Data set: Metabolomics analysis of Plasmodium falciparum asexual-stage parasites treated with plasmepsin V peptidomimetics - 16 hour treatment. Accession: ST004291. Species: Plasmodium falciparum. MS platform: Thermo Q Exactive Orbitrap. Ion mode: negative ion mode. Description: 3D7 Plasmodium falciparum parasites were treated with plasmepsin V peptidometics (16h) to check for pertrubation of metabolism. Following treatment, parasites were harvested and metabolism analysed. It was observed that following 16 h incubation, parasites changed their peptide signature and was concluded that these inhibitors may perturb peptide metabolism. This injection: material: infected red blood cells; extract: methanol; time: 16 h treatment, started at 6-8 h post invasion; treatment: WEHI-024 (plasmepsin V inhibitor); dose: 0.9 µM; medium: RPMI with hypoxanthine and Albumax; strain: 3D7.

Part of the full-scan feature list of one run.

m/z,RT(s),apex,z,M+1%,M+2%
145.072,888,1.9e5,-,-,-
193.065,888,1.4e5,-,-,-
145.077,888,1.4e5,-,-,-
266.979,888,1.4e5,-,-,-
341.016,888,1.1e5,-,-,-
456.860,888,1.1e5,-,-,-
504.956,888,8.1e4,-,-,-
292.995,888,7.3e4,-,-,-
600.950,888,7.2e4,-,-,-
255.039,889,1.8e5,-,-,-
304.956,889,6.6e4,-,-,-
223.010,889,6.0e4,-,-,-
291.132,889,5.4e4,-,-,-
129.967,889,5.3e4,-,-,-
597.398,890,3.3e5,1,39,-
367.043,890,3.3e5,1,16,17
146.059,890,2.8e5,-,-,-
304.115,890,1.7e5,-,-,-
227.008,890,1.6e5,-,-,-
444.931,890,1.3e5,-,-,-
116.973,890,1.2e5,-,-,-
116.953,890,1.1e5,-,-,-
716.795,890,1.1e5,-,-,-
201.019,890,8.8e4,-,-,-
378.894,890,7.8e4,-,-,-
596.755,890,7.0e4,-,-,-
406.997,890,6.6e4,-,-,-
554.837,890,6.5e4,-,-,-
346.839,890,5.5e4,-,-,-
404.998,891,2.0e5,-,-,-
823.567,891,1.1e5,1,61,-
125.036,891,9.0e4,-,-,-
622.798,891,7.0e4,-,-,-
484.885,891,6.9e4,-,-,-
658.756,891,6.4e4,-,-,-
520.842,891,2.8e5,-,-,-
458.840,891,2.2e5,-,-,-
482.887,891,1.7e5,-,-,-
116.943,891,1.1e5,-,-,-
720.756,891,8.8e4,-,-,-
682.802,891,8.3e4,-,-,-
119.050,891,6.7e4,-,-,-
101.061,891,6.3e4,-,-,-
376.896,892,2.7e5,-,-,-
582.843,892,1.2e5,-,-,-
558.800,892,1.0e5,-,-,-
460.841,892,6.7e4,-,-,-
560.796,892,5.8e4,-,-,-
422.884,893,1.8e5,-,-,-
522.841,893,1.2e5,-,-,-
514.808,893,7.7e4,-,-,-
354.011,893,7.5e4,-,-,-
116.951,894,1.7e5,-,-,-
620.799,894,1.0e5,-,-,-
267.072,894,9.3e4,-,-,-
316.055,894,6.9e4,-,-,-
820.715,895,5.8e4,-,-,-
354.823,896,6.0e4,-,-,-
740.640,896,5.8e4,-,-,-
487.100,898,1.3e5,-,-,-
309.897,898,1.3e5,-,-,-
116.976,898,1.1e5,-,-,-
227.951,898,9.5e4,-,-,-
88.040,898,7.6e4,-,-,-
116.935,898,5.7e4,-,-,-
231.986,899,1.0e5,-,-,-
115.004,899,7.8e4,-,-,-
144.975,899,5.9e4,-,-,-
252.952,899,5.8e4,-,-,-
210.960,899,5.3e4,-,-,-
269.943,900,2.5e5,-,-,-
467.014,900,2.5e5,-,-,-
346.875,900,1.8e5,-,-,-
271.941,900,5.3e4,-,-,-
546.785,900,5.2e4,-,-,-
407.854,901,1.8e5,-,-,-
116.973,901,1.2e5,-,-,-
363.864,901,1.0e5,-,-,-
246.918,901,6.2e4,-,-,-
705.644,901,5.4e4,-,-,-
445.810,902,1.5e5,-,-,-
266.010,902,8.2e4,-,-,-
116.951,903,1.9e5,-,-,-
139.984,903,1.6e5,-,-,-
264.929,903,1.2e5,-,-,-
102.056,903,1.1e5,-,-,-
446.830,903,8.0e4,-,-,-
507.810,903,7.7e4,-,-,-
588.707,903,6.2e4,-,-,-
156.952,903,5.6e4,-,-,-
334.033,904,2.5e5,-,-,-
371.989,905,1.3e5,-,-,-
926.425,905,5.5e4,-,-,-
236.886,906,1.3e5,-,-,-
160.963,906,1.2e5,-,-,-
290.044,906,8.9e4,-,-,-
140.979,906,8.1e4,-,-,-
693.622,906,6.1e4,-,-,-
643.643,906,5.6e4,-,-,-
116.968,907,1.7e5,-,-,-
243.099,907,1.6e5,-,-,-
409.945,907,7.9e4,-,-,-
116.968,907,1.4e5,-,-,-
656.664,907,1.2e5,1,55,-
160.931,907,9.3e4,-,-,-
694.621,907,7.8e4,-,-,-
222.885,907,6.8e4,-,-,-
255.072,907,6.6e4,-,-,-
458.754,907,5.7e4,-,-,-
613.644,908,5.5e4,-,-,-
97.984,909,1.7e5,-,-,-
506.827,909,1.4e5,-,-,-
655.668,909,7.7e4,-,-,-
239.077,909,7.5e4,-,-,-
227.202,909,5.6e4,-,-,-
453.335,910,2.0e5,-,-,-
368.915,910,1.8e5,-,-,-
444.826,910,1.5e5,-,-,-
362.881,910,1.1e5,-,-,-
408.869,910,1.0e5,-,-,-
270.957,910,8.5e4,-,-,-
468.872,910,8.1e4,-,-,-
936.555,910,6.6e4,-,-,-
568.829,910,5.9e4,-,-,-
114.020,911,1.6e5,-,-,-
242.151,911,1.2e5,-,-,-
499.778,911,6.3e4,-,-,-
406.871,912,3.5e5,-,-,-
116.951,912,2.2e5,-,-,-
138.941,912,1.8e5,-,-,-
354.827,912,1.2e5,-,-,-
182.932,912,1.0e5,-,-,-
606.783,912,7.9e4,-,-,-
912.513,912,6.6e4,-,-,-
757.621,912,5.8e4,-,-,-
663.621,912,5.8e4,-,-,-
639.688,912,5.7e4,-,-,-
583.383,912,5.6e4,-,-,-
155.919,913,1.3e5,-,-,-
226.967,913,1.2e5,-,-,-
210.029,913,9.9e4,-,-,-
247.985,913,7.4e4,-,-,-
301.056,913,7.1e4,-,-,-
705.644,913,6.2e4,-,-,-
677.645,913,5.8e4,-,-,-
241.093,914,1.7e5,-,-,-
302.534,914,1.5e5,-,-,-
570.651,914,7.6e4,-,-,-
508.826,914,7.3e4,-,-,-
299.865,915,1.7e5,-,-,-
160.963,915,1.4e5,-,-,-
298.070,915,7.2e4,-,-,-
856.580,915,6.5e4,-,-,-
644.031,916,1.9e5,-,-,-
750.557,916,1.3e5,-,-,-
158.912,916,8.2e4,-,-,-
837.605,916,7.2e4,-,-,-
375.777,917,1.3e5,-,-,-
460.818,917,8.0e4,-,-,-
599.735,917,6.4e4,-,-,-
496.711,917,6.4e4,-,-,-
123.902,918,2.3e5,-,-,-
276.854,918,1.5e5,-,-,-
258.038,918,1.2e5,-,-,-
420.800,918,1.0e5,-,-,-
888.467,918,1.0e5,-,-,-
434.736,918,9.4e4,-,-,-
346.055,918,7.0e4,-,-,-
806.600,918,6.5e4,-,-,-
520.756,918,6.3e4,-,-,-
695.620,918,6.1e4,-,-,-
414.766,918,6.0e4,-,-,-
98.949,919,3.4e5,-,-,-
296.978,919,1.4e5,-,-,-
217.919,919,1.1e5,-,-,-
98.946,919,6.8e4,-,-,-
557.707,919,6.6e4,-,-,-
244.893,919,5.8e4,-,-,-
440.771,920,2.6e5,-,-,-
118.964,920,2.2e5,-,-,-
116.967,920,1.9e5,-,-,-
463.978,920,1.9e5,-,-,-
675.645,920,1.6e5,-,-,-
298.994,920,1.4e5,-,-,-
814.555,920,1.3e5,-,-,-
296.824,920,1.2e5,-,-,-
236.829,920,9.2e4,-,-,-
236.908,920,8.7e4,-,-,-
160.976,920,7.5e4,-,-,-
688.664,920,7.1e4,-,-,-
199.909,921,2.2e5,-,-,-
540.727,921,1.5e5,-,-,-
606.686,921,1.4e5,-,-,-
874.558,921,1.2e5,-,-,-
524.708,921,1.2e5,-,-,-
578.683,921,5.9e4,-,-,-
658.666,921,5.5e4,-,-,-
736.644,922,3.5e5,-,-,-
714.598,922,2.3e5,-,-,-
422.952,922,1.7e5,-,-,-
